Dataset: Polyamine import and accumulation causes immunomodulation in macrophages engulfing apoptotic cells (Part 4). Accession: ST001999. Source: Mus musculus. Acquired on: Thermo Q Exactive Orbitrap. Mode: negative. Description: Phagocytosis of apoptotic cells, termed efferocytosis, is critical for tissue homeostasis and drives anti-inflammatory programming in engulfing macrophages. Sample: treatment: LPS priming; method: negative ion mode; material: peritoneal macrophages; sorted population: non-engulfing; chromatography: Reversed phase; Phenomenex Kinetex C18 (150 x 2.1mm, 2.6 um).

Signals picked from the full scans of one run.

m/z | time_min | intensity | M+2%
502.632 | 0.64 | 4.5e6 | -
386.715 | 0.64 | 4.1e6 | -
384.718 | 0.64 | 4.1e6 | -
324.762 | 0.64 | 3.7e6 | -
560.591 | 0.64 | 3.4e6 | -
444.674 | 0.64 | 3.4e6 | -
504.629 | 0.64 | 3.3e6 | -
500.635 | 0.64 | 3.2e6 | -
562.588 | 0.64 | 3.1e6 | -
442.676 | 0.64 | 3.1e6 | -
330.753 | 0.64 | 2.6e6 | -
446.671 | 0.64 | 2.4e6 | -
558.594 | 0.64 | 2.4e6 | -
388.712 | 0.64 | 2.0e6 | -
382.721 | 0.64 | 1.8e6 | -
564.585 | 0.64 | 1.7e6 | -
284.775 | 0.64 | 1.6e6 | -
108.900 | 0.64 | 1.5e6 | -
794.423 | 0.64 | 1.4e6 | -
286.772 | 0.64 | 1.2e6 | -
440.679 | 0.64 | 1.2e6 | -
343.994 | 0.64 | 1.1e6 | -
282.778 | 0.64 | 1.0e6 | -
80.973 | 0.64 | 8.3e5 | -
274.792 | 0.64 | 8.2e5 | -
342.733 | 0.64 | 8.0e5 | -
344.730 | 0.64 | 6.5e5 | -
460.648 | 0.64 | 6.3e5 | -
234.868 | 0.64 | 6.0e5 | -
226.816 | 0.64 | 5.3e5 | -
368.748 | 0.64 | 3.9e5 | -
82.970 | 0.64 | 3.6e5 | -
352.783 | 0.64 | 3.3e5 | -
236.865 | 0.64 | 3.3e5 | -
410.741 | 0.64 | 3.2e5 | -
294.824 | 0.64 | 2.7e5 | -
412.738 | 0.64 | 2.7e5 | -
350.787 | 0.64 | 2.5e5 | -
292.845 | 0.64 | 5.0e6 | -
290.848 | 0.64 | 3.9e6 | -
232.889 | 0.64 | 2.5e6 | -
234.886 | 0.64 | 2.5e6 | -
294.842 | 0.64 | 2.1e6 | -
350.804 | 0.64 | 1.9e6 | -
278.829 | 0.64 | 1.9e6 | -
352.801 | 0.64 | 1.5e6 | -
348.807 | 0.64 | 1.4e6 | -
276.832 | 0.64 | 1.3e6 | -
110.898 | 0.64 | 1.1e6 | -
220.870 | 0.64 | 9.5e5 | -
280.826 | 0.64 | 9.3e5 | -
218.873 | 0.64 | 9.0e5 | -
252.830 | 0.64 | 8.4e5 | -
236.883 | 0.64 | 8.2e5 | -
408.762 | 0.64 | 7.9e5 | -
250.833 | 0.64 | 7.5e5 | -
296.839 | 0.64 | 5.5e5 | -
119.946 | 0.64 | 4.7e5 | -
160.914 | 0.64 | 4.7e5 | -
276.875 | 0.64 | 3.7e5 | -
102.955 | 0.65 | 5.5e6 | -
314.893 | 0.65 | 2.5e6 | -
316.889 | 0.65 | 2.3e6 | -
256.934 | 0.65 | 2.3e6 | -
104.952 | 0.65 | 2.1e6 | -
258.931 | 0.65 | 1.6e6 | -
374.848 | 0.65 | 1.4e6 | -
174.930 | 0.65 | 1.3e6 | -
396.895 | 0.65 | 1.0e6 | -
176.927 | 0.65 | 9.5e5 | -
398.892 | 0.65 | 9.3e5 | -
318.886 | 0.65 | 8.0e5 | -
103.951 | 0.65 | 7.2e5 | -
242.918 | 0.65 | 7.0e5 | -
244.915 | 0.65 | 4.6e5 | -
454.854 | 0.65 | 4.0e5 | -
456.851 | 0.65 | 3.9e5 | -
514.810 | 0.65 | 3.8e5 | -
400.889 | 0.65 | 3.5e5 | -
162.911 | 0.65 | 2.9e5 | -
260.928 | 0.65 | 2.6e5 | -
215.032 | 0.65 | 9.0e7 | 33
141.016 | 0.65 | 4.3e7 | -
116.971 | 0.65 | 3.2e7 | 35
179.055 | 0.65 | 1.7e7 | 1
89.023 | 0.65 | 6.6e6 | -
113.023 | 0.65 | 4.2e6 | -
213.016 | 0.65 | 3.2e6 | -
101.023 | 0.65 | 3.1e6 | -
280.978 | 0.65 | 3.0e6 | 30
119.034 | 0.65 | 2.9e6 | -
161.044 | 0.65 | 2.7e6 | -
239.077 | 0.65 | 2.6e6 | -
71.012 | 0.65 | 2.6e6 | -
198.975 | 0.65 | 2.3e6 | -
143.034 | 0.65 | 2.1e6 | -
338.937 | 0.65 | 1.8e6 | -
225.061 | 0.65 | 1.8e6 | -
87.007 | 0.65 | 1.5e6 | -
177.039 | 0.65 | 1.5e6 | -
